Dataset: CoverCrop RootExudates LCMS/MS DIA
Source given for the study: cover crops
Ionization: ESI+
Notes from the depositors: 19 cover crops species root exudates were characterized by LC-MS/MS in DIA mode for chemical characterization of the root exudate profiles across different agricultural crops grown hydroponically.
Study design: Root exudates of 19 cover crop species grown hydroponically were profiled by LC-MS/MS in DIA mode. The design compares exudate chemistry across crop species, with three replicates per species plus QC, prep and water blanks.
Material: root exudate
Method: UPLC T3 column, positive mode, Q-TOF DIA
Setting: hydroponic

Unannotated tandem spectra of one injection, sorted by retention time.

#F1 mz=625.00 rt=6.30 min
mass 84.959 I 17
mass 114.091 I 11
mass 152.107 I 18
mass 201.047 I 11
mass 207.066 I 9
mass 254.190 I 18
mass 258.221 I 19
mass 261.109 I 17
mass 266.191 I 17
mass 268.206 I 13
mass 270.221 I 15
mass 279.093 I 12
mass 281.114 I 13
mass 292.189 I 10
mass 329.136 I 14
mass 357.167 I 15
mass 437.216 I 42
mass 438.219 I 9
mass 477.303 I 26
mass 485.177 I 100
mass 486.181 I 23
mass 571.177 I 36

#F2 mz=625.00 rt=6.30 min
mass 84.960 I 28
mass 114.091 I 20
mass 149.024 I 18
mass 201.047 I 18
mass 207.066 I 15
mass 254.190 I 26
mass 258.222 I 33
mass 261.110 I 31
mass 265.107 I 15
mass 266.191 I 32
mass 268.206 I 30
mass 270.221 I 30
mass 279.093 I 20
mass 281.114 I 14
mass 329.138 I 14
mass 353.228 I 14
mass 357.166 I 31
mass 437.215 I 39
mass 477.302 I 50
mass 485.178 I 100
mass 486.181 I 19
mass 571.178 I 43

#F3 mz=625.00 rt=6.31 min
mass 84.960 I 59
mass 112.112 I 31
mass 114.091 I 36
mass 149.024 I 34
mass 201.047 I 42
mass 207.066 I 33
mass 254.190 I 48
mass 258.221 I 72
mass 261.110 I 56
mass 265.107 I 35
mass 266.191 I 60
mass 268.206 I 62
mass 270.221 I 67
mass 279.093 I 39
mass 353.229 I 36
mass 357.167 I 69
mass 437.217 I 39
mass 461.141 I 23
mass 477.302 I 100
mass 485.177 I 94
mass 571.177 I 56
mass 607.328 I 31

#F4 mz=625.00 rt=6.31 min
mass 84.960 I 55
mass 112.112 I 30
mass 114.091 I 39
mass 149.024 I 30
mass 201.046 I 33
mass 207.065 I 36
mass 236.144 I 33
mass 254.191 I 54
mass 258.222 I 76
mass 261.110 I 49
mass 265.107 I 38
mass 266.191 I 62
mass 268.207 I 54
mass 270.221 I 62
mass 279.093 I 35
mass 353.229 I 38
mass 357.167 I 48
mass 418.330 I 37
mass 477.302 I 100
mass 485.178 I 35
mass 571.179 I 47
mass 607.325 I 36

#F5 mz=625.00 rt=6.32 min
mass 84.960 I 58
mass 112.112 I 27
mass 114.092 I 40
mass 149.023 I 31
mass 201.046 I 38
mass 207.066 I 26
mass 236.143 I 35
mass 254.190 I 61
mass 258.221 I 77
mass 261.109 I 34
mass 265.106 I 43
mass 266.191 I 69
mass 268.205 I 48
mass 270.221 I 64
mass 279.094 I 42
mass 353.229 I 47
mass 357.167 I 40
mass 418.331 I 64
mass 461.141 I 27
mass 477.303 I 100
mass 571.177 I 49
mass 607.329 I 46

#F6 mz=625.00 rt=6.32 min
mass 84.959 I 57
mass 112.113 I 24
mass 114.092 I 43
mass 201.046 I 36
mass 207.066 I 31
mass 236.143 I 35
mass 254.190 I 67
mass 258.222 I 94
mass 265.107 I 38
mass 266.191 I 67
mass 268.206 I 32
mass 270.221 I 63
mass 279.094 I 42
mass 353.229 I 59
mass 357.168 I 26
mass 369.195 I 25
mass 418.331 I 78
mass 461.142 I 24
mass 461.271 I 25
mass 477.302 I 100
mass 571.178 I 44
mass 607.329 I 52

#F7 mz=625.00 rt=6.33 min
mass 84.960 I 55
mass 91.054 I 24
mass 112.113 I 26
mass 114.092 I 41
mass 149.024 I 27
mass 201.046 I 39
mass 207.066 I 32
mass 236.143 I 35
mass 254.190 I 82
mass 258.221 I 98
mass 265.108 I 38
mass 266.190 I 66
mass 268.207 I 29
mass 270.221 I 67
mass 279.093 I 39
mass 353.229 I 88
mass 418.331 I 63
mass 461.271 I 26
mass 477.303 I 100
mass 521.329 I 26
mass 571.178 I 41
mass 607.329 I 55

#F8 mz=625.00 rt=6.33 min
mass 84.960 I 55
mass 91.054 I 29
mass 114.091 I 32
mass 201.046 I 34
mass 207.065 I 27
mass 236.144 I 25
mass 252.174 I 29
mass 254.190 I 84
mass 258.221 I 95
mass 265.107 I 42
mass 266.190 I 64
mass 270.221 I 61
mass 279.094 I 37
mass 353.229 I 100
mass 369.195 I 32
mass 418.331 I 45
mass 461.271 I 37
mass 477.303 I 85
mass 493.167 I 35
mass 521.329 I 25
mass 571.178 I 27
mass 607.329 I 52

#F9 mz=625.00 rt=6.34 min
mass 84.960 I 55
mass 91.055 I 32
mass 114.092 I 36
mass 149.023 I 40
mass 201.046 I 40
mass 201.164 I 34
mass 207.065 I 34
mass 252.176 I 34
mass 254.190 I 81
mass 258.221 I 92
mass 265.107 I 54
mass 266.190 I 73
mass 270.221 I 58
mass 279.093 I 37
mass 353.229 I 100
mass 369.196 I 31
mass 416.315 I 34
mass 461.271 I 36
mass 477.302 I 77
mass 493.168 I 75
mass 521.326 I 29
mass 607.328 I 47

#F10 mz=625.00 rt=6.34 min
mass 84.959 I 44
mass 91.054 I 26
mass 114.092 I 27
mass 149.023 I 84
mass 201.047 I 30
mass 201.163 I 39
mass 207.065 I 42
mass 252.174 I 40
mass 254.190 I 67
mass 258.222 I 71
mass 265.107 I 59
mass 266.191 I 59
mass 270.221 I 51
mass 279.094 I 30
mass 353.229 I 71
mass 388.321 I 35
mass 416.316 I 38
mass 439.230 I 26
mass 461.273 I 28
mass 477.303 I 50
mass 493.168 I 100
mass 607.328 I 38

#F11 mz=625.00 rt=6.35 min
mass 84.960 I 20
mass 121.029 I 30
mass 149.023 I 100
mass 201.164 I 19
mass 207.065 I 36
mass 252.175 I 25
mass 254.190 I 26
mass 258.222 I 32
mass 265.107 I 38
mass 266.191 I 31
mass 270.221 I 27
mass 279.094 I 17
mass 353.230 I 26
mass 388.321 I 33
mass 395.073 I 37
mass 416.315 I 17
mass 417.055 I 23
mass 439.232 I 24
mass 461.271 I 15
mass 477.302 I 21
mass 493.168 I 76
mass 607.329 I 18

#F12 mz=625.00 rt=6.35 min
mass 84.960 I 10
mass 121.029 I 35
mass 149.023 I 100
mass 204.980 I 12
mass 207.065 I 35
mass 252.175 I 15
mass 254.191 I 11
mass 258.221 I 13
mass 265.107 I 24
mass 266.190 I 15
mass 270.221 I 13
mass 353.230 I 8
mass 388.320 I 18
mass 395.073 I 75
mass 396.077 I 13
mass 411.040 I 13
mass 417.054 I 23
mass 439.231 I 16
mass 477.302 I 8
mass 493.167 I 50
mass 494.172 I 10
mass 607.329 I 8
